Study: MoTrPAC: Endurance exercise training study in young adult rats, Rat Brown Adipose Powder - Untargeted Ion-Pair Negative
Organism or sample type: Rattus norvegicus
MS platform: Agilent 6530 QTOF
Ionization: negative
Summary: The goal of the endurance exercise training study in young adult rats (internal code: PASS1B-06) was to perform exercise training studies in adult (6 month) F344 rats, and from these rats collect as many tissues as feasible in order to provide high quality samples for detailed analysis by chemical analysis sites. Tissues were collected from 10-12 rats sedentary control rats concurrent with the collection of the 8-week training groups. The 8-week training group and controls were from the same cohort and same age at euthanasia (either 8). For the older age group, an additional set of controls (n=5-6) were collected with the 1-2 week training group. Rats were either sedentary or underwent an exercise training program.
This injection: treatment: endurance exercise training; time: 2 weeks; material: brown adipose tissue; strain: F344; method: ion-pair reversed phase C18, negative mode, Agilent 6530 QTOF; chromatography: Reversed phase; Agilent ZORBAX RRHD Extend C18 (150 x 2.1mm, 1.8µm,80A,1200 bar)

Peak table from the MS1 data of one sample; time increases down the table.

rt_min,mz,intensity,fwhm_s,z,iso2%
6.66,461.047,3.5e3,10,-,-
6.66,423.025,2.9e3,16,-,-
6.66,115.921,2.4e3,10,-,-
6.66,349.047,2.3e3,4,-,-
6.68,417.013,2.9e3,8,-,-
6.68,468.997,2.4e3,6,-,-
6.70,350.977,8.2e3,6,-,-
6.70,421.069,6.2e3,4,-,-
6.70,647.014,5.5e3,5,-,-
6.70,550.994,5.2e3,5,-,-
6.70,907.045,4.5e3,4,-,-
6.70,474.997,3.9e3,8,-,-
6.70,432.983,3.7e3,4,-,-
6.70,478.946,3.5e3,9,-,-
6.70,841.006,3.4e3,4,-,-
6.70,529.004,3.4e3,5,-,-
6.70,477.015,2.6e3,3,-,-
6.70,335.013,2.6e3,10,-,-
6.71,819.027,1.0e4,6,1,-
6.71,713.047,9.8e3,5,1,-
6.71,386.985,8.8e3,8,-,-
6.71,253.010,7.7e3,10,-,-
6.71,268.978,6.6e3,11,-,-
6.71,656.974,5.5e3,8,-,-
6.71,1013.020,4.8e3,5,-,-
6.71,834.992,3.9e3,7,-,-
6.71,850.971,3.4e3,10,-,-
6.71,420.922,3.2e3,7,-,-
6.71,723.007,3.1e3,8,-,-
6.71,1104.990,2.8e3,6,-,-
6.71,1028.988,2.2e3,3,-,-
6.73,1185.035,7.6e3,6,1,-
6.73,885.061,5.7e3,6,-,-
6.73,1079.055,5.3e3,5,1,-
6.73,1007.008,5.3e3,6,-,-
6.73,574.964,4.2e3,9,-,-
6.73,650.958,3.7e3,7,-,-
6.73,1022.984,3.3e3,8,-,-
6.73,940.973,2.9e3,10,-,-
6.73,437.056,2.7e3,7,-,-
6.73,844.955,2.6e3,8,-,-
6.73,1024.980,2.4e3,6,-,-
6.75,398.940,1.1e4,7,-,-
6.75,1179.018,1.0e4,8,1,15
6.75,985.024,8.0e3,6,1,-
6.75,828.988,6.6e3,8,-,-
6.75,328.996,5.7e3,9,-,-
6.75,1163.052,5.7e3,5,1,-
6.75,470.901,5.7e3,5,-,-
6.75,822.970,4.6e3,8,1,-
6.75,1157.035,4.5e3,4,-,-
6.75,400.936,4.3e3,6,-,-
6.75,1130.958,4.2e3,6,-,-
6.75,1188.980,3.9e3,6,1,-
6.75,288.943,3.6e3,8,-,-
6.75,468.900,3.6e3,6,-,-
6.75,1001.001,3.2e3,6,-,-
6.75,830.984,2.6e3,4,-,-
6.75,1002.998,2.3e3,5,-,-
6.75,1132.955,2.1e3,5,-,-
6.76,918.991,1.1e4,7,1,15
6.76,570.954,1.1e4,7,1,45
6.76,634.992,1.1e4,7,1,-
6.76,1108.975,1.0e4,4,1,51
6.76,250.973,8.3e3,5,-,-
6.76,1112.986,7.2e3,7,1,19
6.76,925.006,6.3e3,8,1,-
6.76,341.006,5.5e3,5,-,-
6.76,994.985,4.9e3,5,-,-
6.76,1083.984,4.9e3,4,-,-
6.76,936.963,4.8e3,6,-,-
6.76,1194.995,4.2e3,5,1,96
6.76,467.900,3.7e3,6,-,-
6.76,642.914,3.3e3,5,-,-
6.76,472.903,3.2e3,5,-,-
6.76,640.913,3.0e3,5,-,-
6.76,178.885,2.6e3,17,-,-
6.76,1034.942,2.6e3,5,-,-
6.76,666.058,2.5e3,5,-,-
6.76,458.962,2.5e3,7,-,-
6.76,469.902,2.4e3,6,-,-
6.76,840.944,2.4e3,5,-,-
6.78,746.977,8.2e3,8,1,-
6.78,286.948,6.5e3,8,-,-
6.78,1016.966,4.5e3,7,1,-
6.78,380.976,3.3e3,6,-,-
6.78,592.935,3.1e3,8,-,-
6.78,1119.000,2.5e3,7,1,-
6.80,502.988,6.9e3,4,1,33
6.80,752.994,3.6e3,9,-,-
6.81,491.032,9.9e3,5,-,-
6.81,373.024,8.4e3,5,-,-
6.81,435.021,8.2e3,5,-,-
6.81,332.970,6.6e3,5,-,-
6.81,506.997,5.0e3,5,-,-
6.81,482.103,4.3e3,6,-,-
6.83,261.029,8.0e3,4,-,-
6.83,59.015,5.4e3,5,-,-
6.83,439.030,4.6e3,4,-,-
6.83,457.004,4.4e3,4,-,-
6.83,395.005,4.3e3,7,-,-
6.83,379.039,4.2e3,5,-,-
6.83,611.045,3.4e3,7,-,-
6.83,313.005,3.3e3,5,-,-
6.83,437.017,2.9e3,4,-,-
6.83,319.018,2.6e3,5,-,-
6.83,499.052,2.6e3,4,-,-
6.83,513.016,2.5e3,10,-,-
6.83,273.038,2.3e3,3,-,-
6.85,263.007,1.1e4,4,-,-
6.85,349.082,1.1e4,3,-,-
6.85,305.055,8.6e3,4,-,-
6.85,543.076,6.2e3,4,-,-
6.85,218.982,4.7e3,5,-,-
6.85,387.058,4.3e3,4,-,-
6.85,561.049,2.8e3,4,-,-
6.85,583.031,2.1e3,4,-,-
6.86,1039.100,2.9e3,6,-,-
6.90,981.021,6.4e3,6,1,23
6.91,965.059,7.6e3,6,-,-
6.91,477.006,2.7e3,8,-,-
6.93,943.081,2.2e3,7,-,-
6.95,695.090,9.1e3,3,-,-
6.95,343.021,6.3e3,5,-,-
6.95,456.018,4.1e3,4,-,-
6.95,508.029,3.8e3,5,-,-
6.95,265.943,2.1e3,4,-,-
6.96,423.028,1.1e4,9,1,-
6.96,462.032,7.8e3,5,-,-
6.96,617.185,4.7e3,4,-,-
6.96,460.134,4.0e3,4,-,-
6.96,472.062,3.0e3,6,-,-
6.96,569.206,2.8e3,5,-,-
6.96,560.015,2.6e3,6,-,-
6.96,533.227,2.5e3,5,-,-
6.98,482.114,3.0e3,7,-,-
6.98,790.057,2.6e3,5,-,-
6.98,308.930,2.4e3,10,-,-
6.98,210.911,2.2e3,5,-,-
6.98,178.885,2.2e3,6,-,-
6.98,392.104,2.1e3,5,-,-
7.00,304.981,5.4e3,9,-,-
7.00,372.961,4.6e3,11,-,-
7.00,446.097,3.9e3,6,-,-
7.00,335.012,2.5e3,15,-,-
7.00,326.977,2.2e3,7,-,-
7.01,78.960,9.6e3,11,-,-
7.01,96.970,9.3e3,15,-,-
7.01,110.985,5.8e3,8,-,-
7.01,274.992,5.0e3,12,-,-
7.01,296.974,3.8e3,9,-,-
7.01,454.962,3.3e3,10,-,-
7.01,368.153,3.2e3,11,-,-
7.01,424.938,3.1e3,8,-,-
7.01,536.965,2.6e3,11,-,-
7.03,253.010,4.7e3,13,-,-
7.03,115.921,3.3e3,14,-,-
7.03,268.976,3.2e3,16,-,-
7.03,350.109,2.7e3,5,-,-
7.03,134.895,2.2e3,13,-,-
7.05,290.960,6.3e3,10,-,-
7.05,100.934,3.5e3,13,-,-
7.05,390.932,2.6e3,12,-,-
7.05,218.007,2.3e3,8,-,-
7.06,229.012,5.0e3,11,-,-
7.06,346.297,3.7e3,35,-,-
7.06,311.015,3.4e3,9,-,-
7.06,236.948,2.5e3,13,-,-
7.06,490.929,2.2e3,7,-,-
7.08,234.976,1.1e4,14,-,-
7.08,358.948,5.1e3,12,-,-
7.08,305.023,5.0e3,11,-,-
7.08,356.995,4.2e3,13,-,-
7.08,131.945,2.9e3,10,-,-
7.08,522.963,2.6e3,8,-,-
7.08,318.974,2.5e3,9,-,-
7.08,580.991,2.3e3,10,-,-
7.09,423.027,1.0e4,5,-,-
7.09,350.978,7.0e3,13,-,-
7.09,505.003,6.8e3,10,-,-
7.09,236.971,5.7e3,13,-,-
7.09,276.941,5.2e3,13,-,-
7.09,498.984,5.1e3,13,-,-
7.09,480.986,4.9e3,11,1,-
7.09,282.958,4.4e3,10,-,-
7.09,474.969,4.3e3,12,-,-
7.09,416.983,3.9e3,12,-,-
7.09,516.954,3.6e3,11,1,50
7.09,400.978,3.5e3,11,-,-
7.09,255.984,2.9e3,12,-,-
7.09,438.990,2.9e3,10,-,-
7.09,456.996,2.7e3,9,-,-
7.09,334.978,2.6e3,12,-,-
7.09,347.014,2.6e3,5,-,-
7.09,482.977,2.6e3,10,-,-
7.09,520.995,2.5e3,12,-,-
7.09,394.960,2.5e3,14,-,-
7.09,469.028,2.4e3,7,-,-
7.09,382.986,2.2e3,7,-,-
7.09,332.996,2.1e3,5,-,-
